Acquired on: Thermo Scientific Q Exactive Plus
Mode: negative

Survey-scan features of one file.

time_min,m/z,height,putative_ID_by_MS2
0.73,257.066,3.3e6,
0.73,229.060,3.0e6,
0.73,238.024,2.1e6,
0.73,242.940,1.0e6,
0.74,128.960,3.2e7,
0.74,280.909,1.1e7,
0.74,264.935,7.1e6,
0.75,215.008,3.2e6,
0.75,203.104,1.7e6,
0.77,132.030,5.7e7,C4H6NO4-
0.77,145.062,4.6e7,
0.77,131.046,2.6e7,
0.77,88.040,5.5e6,
0.77,284.099,3.8e6,
0.77,127.051,2.4e6,
0.77,203.021,1.6e6,
0.77,114.020,1.5e6,
0.77,178.072,1.3e6,
0.77,204.979,1.2e6,
0.77,214.049,9.9e5,
0.78,146.046,2.0e8,C5H8NO4-
0.78,174.088,1.9e7,
0.78,128.035,1.5e7,
0.78,102.056,1.5e7,
0.78,131.083,1.2e7,
0.78,124.007,1.0e7,
0.78,253.057,6.3e6,C8H13O9-
0.78,108.902,5.5e6,
0.78,204.005,4.7e6,
0.78,219.979,4.6e6,
0.78,326.109,3.8e6,
0.78,92.928,3.5e6,
0.78,155.002,3.4e6,
0.78,110.899,3.2e6,
0.78,277.070,3.0e6,
0.78,175.073,2.7e6,
0.78,94.925,2.2e6,
0.78,331.055,2.0e6,
0.78,221.976,1.7e6,
0.78,315.081,1.5e6,
